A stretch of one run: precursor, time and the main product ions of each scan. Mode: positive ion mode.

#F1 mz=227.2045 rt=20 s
"m/z","Rel. Int."
"102.1288","999"
"210.0801","455"
"227.2043","431"
"88.1142","215"
"142.9320","161"
"184.0641","155"
"210.1106","96"
"185.0944","88"
"126.0914","87"
"212.0612","68"
"60.0824","68"
"156.0701","62"
"209.0560","59"
"124.9210","59"
"197.0719","58"
"143.0457","56"
"100.0394","47"
"149.0204","39"
"171.1040","35"
"167.0652","34"
"199.1490","33"
"155.0620","33"

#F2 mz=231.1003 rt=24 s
"m/z","Rel. Int."
"185.0884","999"
"170.0645","307"
"153.0627","135"
"154.0703","87"
"169.0568","80"
"141.0623","73"
"152.0556","65"
"155.0788","62"
"115.0504","44"
"142.0718","43"
"158.0633","33"
"128.0556","28"

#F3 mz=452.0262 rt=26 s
"m/z","Rel. Int."
"370.0246","999"
"452.0271","489"
"354.0497","378"
"332.0595","44"

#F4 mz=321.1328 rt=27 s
"m/z","Rel. Int."
"321.1306","999"
"207.0654","374"
"303.1212","365"
"159.0417","129"
"285.1106","60"
"176.8765","41"
"275.1349","41"
"239.1014","36"
"275.1193","23"
"303.2271","22"
"220.9501","22"
"179.0968","20"
"275.1474","18"
"280.0457","17"
"131.0474","17"
"96.9264","17"
"138.9357","16"
"314.3011","15"
"195.0664","12"
"222.9916","11"
"109.0646","11"
"279.0415","11"

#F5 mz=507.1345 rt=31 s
"m/z","Rel. Int."
"425.1367","999"
"409.1642","49"
"447.1158","25"

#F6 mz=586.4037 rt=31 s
"m/z","Rel. Int."
"200.2379","999"
"300.1428","250"
"299.1395","238"

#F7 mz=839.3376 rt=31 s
"m/z","Rel. Int."
"453.1667","999"
"425.1362","497"
"839.3389","118"

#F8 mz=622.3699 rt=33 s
"m/z","Rel. Int."
"622.3748","999"
"219.1736","634"
"387.1810","168"
"415.2084","75"
"404.2110","75"
"438.1926","65"
"453.1706","62"
"208.1329","45"
"437.1916","44"
"437.1837","41"
"267.1213","36"
"409.1714","32"
"404.1920","25"
"208.1687","18"
"203.1462","18"
"337.1077","15"
"184.0710","14"
"455.1603","13"

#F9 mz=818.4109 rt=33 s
"m/z","Rel. Int."
"415.2110","999"
"432.2376","467"
"387.1797","301"
"818.4104","226"
"404.2065","181"
"119.0852","111"
"281.1378","64"
"135.0798","30"
"267.1223","23"

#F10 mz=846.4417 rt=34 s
"m/z","Rel. Int."
"415.2096","999"
"432.2362","492"
"846.4391","168"
"281.1379","142"
"119.0851","138"
"135.0800","63"
"397.2009","53"
"295.1175","52"

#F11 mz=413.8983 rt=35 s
"m/z","Rel. Int."
"88.1118","999"
"119.0893","329"
"100.1180","264"
"310.0113","199"
"397.1873","150"
"263.1382","122"
"102.1327","114"
"397.0565","75"
"354.0074","71"
"217.1248","56"

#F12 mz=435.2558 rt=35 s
"m/z","Rel. Int."
"418.2199","999"
"119.0858","272"
"120.0895","238"
"135.0805","98"
"136.0840","96"
"229.0017","70"
"121.0922","70"
"417.2153","48"
"137.0863","45"
"284.1469","43"
"283.1459","43"
"183.0424","26"
"282.1418","23"
"379.1020","21"
"107.0852","21"

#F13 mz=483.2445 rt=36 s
"m/z","Rel. Int."
"483.2465","999"
"415.2105","255"
"69.0466","234"
"119.0849","108"
"430.3430","70"
"466.3687","46"
"429.3510","41"
"465.3639","36"
"425.1413","29"
"135.0825","29"
"448.3447","27"
"423.2164","26"
"284.1820","21"
"97.0746","19"
"423.2337","17"
"133.0820","16"
"199.1502","16"
"310.1505","15"
"448.3676","12"
"401.3527","11"
"281.1383","9"
"278.2256","9"

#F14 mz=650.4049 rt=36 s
"m/z","Rel. Int."
"650.4004","999"
"219.1740","529"
"415.2106","337"
"235.1808","201"
"236.1835","147"
"432.2391","139"
"119.0853","65"
"437.1961","51"
"454.1747","39"
"281.1402","32"
"236.1382","23"
"135.0816","22"
"453.1691","22"
"203.1470","13"
"438.1871","11"

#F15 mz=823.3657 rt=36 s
"m/z","Rel. Int."
"437.1930","999"
"823.3666","326"
"409.1620","224"
"453.1643","23"

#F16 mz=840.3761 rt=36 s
"m/z","Rel. Int."
"454.1720","999"
"453.1678","701"
"426.1393","226"
"425.1373","202"

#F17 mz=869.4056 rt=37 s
"m/z","Rel. Int."
"455.1682","999"
"454.1713","726"
"453.1675","512"

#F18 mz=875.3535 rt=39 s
"m/z","Rel. Int."
"875.3558","999"
"460.2665","242"
"461.2717","234"
"416.2165","104"
"415.2110","102"
"444.2093","90"
"443.2075","81"
"433.2408","43"
"432.2403","41"
"119.0861","30"
"453.1676","13"
"461.3162","12"
"839.3651","12"
"569.2443","12"
"281.1335","9"
"120.0899","8"
"437.1942","8"
"282.1396","7"
"458.8001","6"
"456.1745","6"
"839.3127","5"

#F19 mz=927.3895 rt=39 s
"m/z","Rel. Int."
"513.1783","999"
"927.3773","577"
"867.3650","166"
"453.1656","135"
"455.1661","23"

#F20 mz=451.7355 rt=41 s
"m/z","Rel. Int."
"434.8769","999"
"435.1714","545"
"322.9212","348"
"416.3092","178"
"98.9852","156"
"398.3257","116"
"324.9267","78"
"89.0624","55"
"320.9137","52"
"398.3101","48"
"212.9488","42"
"210.9510","35"
"210.9629","21"

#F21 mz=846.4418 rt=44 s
"m/z","Rel. Int."
"415.2106","999"
"432.2372","340"
"281.1387","137"
"119.0854","125"
"846.4415","123"
"135.0804","56"
"397.2019","46"
"295.1176","42"

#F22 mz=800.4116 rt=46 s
"m/z","Rel. Int."
"415.2114","999"
"369.1819","597"
"386.2089","320"
"432.2403","310"
"800.4161","301"
"313.1200","107"
"119.0860","92"
"281.1382","59"
"135.0796","27"
"397.2052","24"
"351.1945","23"

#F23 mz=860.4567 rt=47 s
"m/z","Rel. Int."
"429.2266","999"
"446.2533","581"
"860.4548","215"
"415.2118","186"
"432.2388","66"
"119.0848","66"
"133.1010","49"
"281.1387","35"
"295.1534","23"

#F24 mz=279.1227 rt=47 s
"m/z","Rel. Int."
"98.9761","999"
"149.0227","947"
"158.9952","694"
"201.0465","657"
"159.0322","422"
"219.0536","201"
"279.1265","176"
"219.0170","145"
"205.0836","134"
"219.0870","124"
"173.0490","74"
"133.0636","74"
"177.0031","69"
"121.0335","59"
"88.1142","54"
"196.9151","44"
"145.1008","41"
"111.0461","41"
"243.2090","34"
"183.0366","33"
"171.0379","31"
"95.0882","30"

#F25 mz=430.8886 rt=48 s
"m/z","Rel. Int."
"430.8884","999"
"414.1988","540"
"133.0642","280"
"98.9839","270"
"208.9524","230"
"320.9191","225"
"279.1221","192"
"280.1262","191"
"318.9211","184"
"210.9475","126"
"134.0686","121"
"264.1275","101"
"263.1276","100"
"396.1858","80"
"415.1992","71"
"413.2023","64"
"111.0446","43"
"151.0744","39"
"135.0799","32"
"264.1430","27"
"371.1889","24"
"134.1077","23"

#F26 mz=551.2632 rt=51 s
"m/z","Rel. Int."
"551.2626","999"
"453.1671","560"
"491.1283","295"
"534.3927","57"
"256.3066","57"
"59.0640","46"
"516.3791","46"
"491.1520","31"
"257.3030","23"
"136.9404","22"
"480.3529","21"
"357.0568","18"
"119.0860","17"
"534.2602","16"
"516.3590","16"
"513.1184","16"

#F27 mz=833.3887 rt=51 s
"m/z","Rel. Int."
"419.1858","999"
"833.4003","502"
"437.1911","375"
"421.2240","150"
"773.3821","107"
"256.2978","60"
"418.2129","54"
"257.3006","53"
"416.2262","49"
"417.2252","47"
"415.2252","44"
"419.3192","43"
"453.1664","39"
"435.1519","36"
"400.2024","34"
"418.2567","33"
"419.2485","30"
"419.2741","30"
"417.2105","29"
"402.2230","24"
"415.2130","23"
"729.1049","22"

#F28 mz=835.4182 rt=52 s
"m/z","Rel. Int."
"421.2178","999"
"835.4187","622"
"437.1937","305"
"287.1452","23"
"420.2169","20"

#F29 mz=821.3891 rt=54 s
"m/z","Rel. Int."
"407.1834","999"
"437.1938","807"
"821.3845","515"
"453.1672","76"

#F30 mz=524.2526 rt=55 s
"m/z","Rel. Int."
"451.1646","999"
"395.1021","275"
"524.2546","152"
"331.1299","118"
"507.2274","81"
"387.1927","70"
"377.0919","61"
"433.1555","61"
"339.0383","20"

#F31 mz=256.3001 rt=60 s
"m/z","Rel. Int."
"256.3000","999"
"60.0837","84"
"57.0732","54"
"71.0878","37"
"58.0684","28"
"85.1028","20"

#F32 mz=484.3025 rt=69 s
"m/z","Rel. Int."
"467.3681","999"
"484.3090","639"
"431.3506","474"
"449.3612","448"
"88.1131","428"
"403.3589","268"
"413.3406","247"
"421.3686","180"
"327.2008","118"
"389.3404","77"
"133.0872","67"
"89.0627","57"
"385.3488","46"
"279.2331","44"
"291.2312","40"
"88.0781","33"
"177.1125","33"
"319.2290","31"
"355.2460","31"
"229.2191","31"
"184.0718","30"
"407.3452","26"

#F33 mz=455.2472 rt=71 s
"m/z","Rel. Int."
"455.2531","999"
"59.0634","494"
"119.0858","83"
"401.3441","60"
"419.3514","59"
"437.3645","45"
"228.2340","45"
"438.3225","44"
"395.3510","42"
"133.0643","29"
"402.3177","17"
"257.3056","17"
"420.3253","16"
"437.3151","16"
"377.3326","15"
"239.1673","15"
"395.1615","15"
"395.3658","14"
"88.1150","14"
"397.2167","13"
"391.3486","13"
"100.1125","11"

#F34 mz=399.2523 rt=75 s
"m/z","Rel. Int."
"399.2476","999"
"299.1635","350"
"199.0719","120"
"119.0879","102"
"382.2980","66"
"136.0842","58"
"102.1293","48"
"59.0629","47"
"338.9786","40"
"209.1060","40"
"135.0792","32"
"199.0804","31"
"107.0893","31"
"120.0894","28"
"364.2930","28"
"129.0636","26"
"382.2140","25"
"273.1983","21"
"247.2355","20"
"381.2860","19"
"197.0821","18"
"101.0983","18"

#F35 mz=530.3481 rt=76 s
"m/z","Rel. Int."
"530.3423","999"
"389.2667","508"
"88.1137","401"
"281.2469","331"
"317.2683","165"
"513.4138","80"
"100.1141","80"
"263.2387","69"
"495.4046","54"
"299.2583","52"
"245.2285","42"
"479.1885","38"
"477.3947","37"
"203.1785","34"
"330.2795","32"
"431.1751","31"
"495.3837","27"
"103.0412","26"
"441.3560","26"
"161.1329","24"
"157.0566","24"
"179.1446","23"

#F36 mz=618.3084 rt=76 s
"m/z","Rel. Int."
"618.3096","999"
"558.2855","126"
"319.1941","43"
"455.1887","39"
"502.2562","35"
"559.1625","34"
"104.1078","25"
"499.2126","20"
"443.1830","14"
"256.2993","12"
"502.2855","10"
"439.1794","8"
"296.0517","7"
"559.2180","7"
"435.2439","7"
"162.9491","6"
"100.1112","6"
"184.0721","5"
"545.1488","5"
"542.3316","5"

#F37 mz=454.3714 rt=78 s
"m/z","Rel. Int."
"454.3722","999"
"283.1790","519"
"437.3495","326"
"133.0873","112"
"89.0613","64"
"413.2647","56"
"256.3018","53"
"177.1158","49"
"419.3556","43"
"401.3505","32"
"239.1611","31"
"401.2965","24"
"100.1138","23"
"88.1123","23"
"287.1636","21"
"437.2983","19"
"303.1514","19"
"401.3141","18"
"149.0231","16"
"437.1832","15"
"436.3573","15"
"377.2870","14"

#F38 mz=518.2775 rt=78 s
"m/z","Rel. Int."
"459.2463","999"
"88.1126","555"
"313.2758","312"
"146.9825","258"
"415.2058","88"
"438.3861","67"
"500.3184","56"
"501.2526","50"
"184.0706","32"
"500.3803","30"
"335.2535","26"
"86.0997","26"
"455.1823","26"
"119.0831","25"

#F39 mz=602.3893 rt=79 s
"m/z","Rel. Int."
"544.3427","999"
"602.3936","129"
"184.0754","80"
"526.3326","69"
"542.3244","33"
"104.1085","22"

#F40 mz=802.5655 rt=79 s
"m/z","Rel. Int."
"256.3008","999"
"802.5658","315"
"542.3222","155"
"543.3298","47"
"332.3319","36"

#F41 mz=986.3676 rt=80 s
"m/z","Rel. Int."
"616.1753","999"
"986.3633","372"
"542.3212","134"
"520.3385","22"

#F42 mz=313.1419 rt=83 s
"m/z","Rel. Int."
"149.0233","999"
"91.0550","880"
"205.0890","416"
"121.0331","93"
"253.2171","69"
"296.2305","64"
"212.1491","45"
"254.2933","44"
"253.1587","39"
"59.0657","38"
"88.1155","29"
"239.0668","29"
"211.1071","27"
"195.0676","26"
"102.1263","25"
"99.0842","25"
"277.2167","21"

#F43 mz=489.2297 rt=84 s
"m/z","Rel. Int."
"489.2277","999"
"59.0634","246"
"416.2144","50"
"472.2807","49"
"105.0719","48"
"321.2449","41"
"431.1616","34"
"471.3358","23"
"209.1131","19"
"369.1707","17"
"445.3658","17"
"403.2435","16"
"119.0502","16"
"392.3457","16"
"431.1797","14"
"119.0857","14"
"383.1458","13"
"472.3246","12"
"436.3791","12"
"301.2106","11"
"137.0609","11"
"324.2452","10"

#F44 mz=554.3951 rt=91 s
"m/z","Rel. Int."
"496.3391","999"
"554.3929","144"
"184.0742","140"
"478.3280","72"
"104.1082","24"

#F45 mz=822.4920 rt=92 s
"m/z","Rel. Int."
"403.2352","999"
"329.1616","316"
"496.3361","245"
"518.3217","195"
"361.2264","171"
"420.2478","165"
"617.1718","151"
"594.3065","137"
"519.3201","129"
"762.5107","120"
"420.2675","111"
"762.4782","102"
"459.2410","84"
"185.0873","83"
"822.4910","81"
"284.3372","68"
"616.1788","65"
"273.1048","65"
"415.2033","62"
"157.0142","56"
"616.2036","32"
"213.0875","32"

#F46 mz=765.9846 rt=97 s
"m/z","Rel. Int."
"518.3210","999"
"765.9860","247"
"459.2480","202"
"519.3272","25"
"104.1080","24"

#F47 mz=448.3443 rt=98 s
"m/z","Rel. Int."
"431.2109","999"
"448.3421","641"
"340.2102","223"
"348.7230","212"
"389.2673","161"
"133.0865","97"
"225.0448","57"
"177.1129","50"
"225.0678","36"
"89.0614","31"
"413.2961","29"
"431.1641","27"
"221.1425","23"
"431.2575","21"

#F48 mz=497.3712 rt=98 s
"m/z","Rel. Int."
"184.0738","999"
"479.3329","581"
"185.0768","324"
"104.1082","249"
"105.1113","76"
"314.2781","69"
"125.0005","62"
"86.0982","46"
"495.7606","34"
"420.2594","32"
"166.0636","23"
"258.1109","22"

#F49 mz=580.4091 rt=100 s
"m/z","Rel. Int."
"522.3558","999"
"184.0732","129"
"504.3457","57"
"539.1413","22"

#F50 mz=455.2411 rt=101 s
"m/z","Rel. Int."
"314.2771","999"
"455.2421","645"
"437.2889","409"
"119.0862","337"
"313.2701","174"
"283.2818","97"
"414.2675","88"
"240.2332","83"
"263.1285","60"
"394.2368","56"
"402.3450","48"
"88.1148","38"
"437.3629","35"
"438.2314","34"
"420.3618","32"
"401.3343","31"
"59.0621","30"
"62.0627","30"
"117.0680","23"
"397.2058","22"
"157.0989","22"
"155.0122","22"

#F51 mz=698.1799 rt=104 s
"m/z","Rel. Int."
"638.1583","999"
"698.1806","507"
"594.1688","174"
"521.1382","129"
"656.1647","68"
"284.3300","46"
"579.1471","31"

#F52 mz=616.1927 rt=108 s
"m/z","Rel. Int."
"557.1636","999"
"417.2603","169"
"416.2595","145"
"498.1525","109"
"133.0863","57"
"415.2530","53"

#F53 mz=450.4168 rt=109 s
"m/z","Rel. Int."
"450.4152","999"
"88.1129","587"
"433.1554","414"
"432.3524","102"
"433.2191","70"
"415.3284","55"
"59.0642","54"
"432.3722","49"
"303.2168","38"
"433.3350","35"
"433.2954","28"
"321.0273","24"
"390.3484","20"
"199.1428","14"
"414.3633","14"
"102.1300","14"
"84.0832","12"
"319.1941","12"
"307.1829","12"

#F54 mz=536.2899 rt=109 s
"m/z","Rel. Int."
"435.1676","999"
"491.2308","331"
"536.2891","321"
"229.0022","287"
"519.4019","249"
"501.3961","141"
"183.0420","96"
"379.1058","64"
"519.2592","59"
"483.3824","58"
"465.3761","56"
"165.0328","44"
"477.2788","40"
"417.1630","34"
"455.3675","32"
"385.3050","26"
"119.0854","22"
"147.0211","21"
"255.1508","20"

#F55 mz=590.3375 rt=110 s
"m/z","Rel. Int."
"590.3333","999"
"435.1695","714"
"491.2337","200"
"229.0024","159"
"532.3332","94"
"473.2675","51"
"183.0402","49"
"379.1065","48"
"510.4367","47"
"100.1131","35"
"555.4335","18"
"184.0730","18"
"573.4557","17"
"165.0309","15"

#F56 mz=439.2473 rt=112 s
"m/z","Rel. Int."
"319.1953","999"
"439.2485","850"
"379.2174","174"
"135.0808","87"
"263.1276","85"
"207.1012","71"
"133.0640","46"
"422.3578","42"
"159.1173","32"
"119.0857","28"
"161.1329","26"
"199.1135","25"
"305.1751","25"
"320.1968","23"
"107.0862","23"

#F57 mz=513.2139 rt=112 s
"m/z","Rel. Int."
"457.1519","999"
"513.2152","401"

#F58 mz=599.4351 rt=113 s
"m/z","Rel. Int."
"319.1947","999"
"599.4359","892"
"512.3624","81"
"470.2349","49"
"526.2825","45"
"59.0631","35"
"219.1725","28"
"510.3493","24"

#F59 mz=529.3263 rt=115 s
"m/z","Rel. Int."
"529.3292","999"
"473.1281","424"
"329.2056","103"
"330.2077","91"
"492.3459","74"
"499.7869","45"
"104.1071","45"
"328.2059","43"
"492.2838","33"
"433.2014","32"
"499.8092","30"
"512.4102","28"
"493.3228","27"
"133.0898","26"
"135.0988","21"
"327.1977","21"
"511.4099","18"
"134.0897","17"
"240.0977","17"
"327.2950","16"
"445.2164","15"
"162.9524","15"

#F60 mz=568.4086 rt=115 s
"m/z","Rel. Int."
"510.3552","999"
"568.4085","164"
"184.0739","118"
"492.3448","69"
"104.1085","25"

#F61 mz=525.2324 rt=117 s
"m/z","Rel. Int."
"525.2365","999"
"198.0876","285"
"199.0916","83"
"139.0159","46"
"508.4276","41"
"328.2938","40"
"516.3604","30"
"104.1059","27"
"465.1719","25"
"184.0780","22"
"391.1605","19"
"452.1743","17"
"507.3446","15"
"438.2540","14"
"86.0972","13"
"332.1427","12"
"518.3701","11"
"507.4343","11"
"59.0649","11"
"452.1617","10"

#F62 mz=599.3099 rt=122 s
"m/z","Rel. Int."
"599.3107","999"
"531.2738","603"
"219.1740","260"
"119.0863","135"
"470.2309","83"
"397.2008","79"
"526.2815","74"
"69.0470","66"
"263.1273","46"
"163.1143","35"
"307.1205","32"
"582.3456","32"
"133.0662","31"
"539.3573","27"
"581.4747","24"
"541.3442","23"
"111.0902","22"
"511.2014","20"
"346.1770","18"
"179.1069","18"
"411.1913","17"
"564.3317","14"

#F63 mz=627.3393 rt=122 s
"m/z","Rel. Int."
"627.3453","999"
"97.0756","348"
"139.1218","79"
"507.2862","77"
"610.4770","36"
"610.2544","30"
"447.2705","26"
"526.2693","23"
"592.4652","18"
"567.3472","18"
"392.1890","15"
"296.2290","13"
"592.4475","12"
"567.1068","12"
"219.1737","11"
"372.0950","9"
"59.0597","8"

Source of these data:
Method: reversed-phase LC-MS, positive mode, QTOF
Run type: pooled QC
Title: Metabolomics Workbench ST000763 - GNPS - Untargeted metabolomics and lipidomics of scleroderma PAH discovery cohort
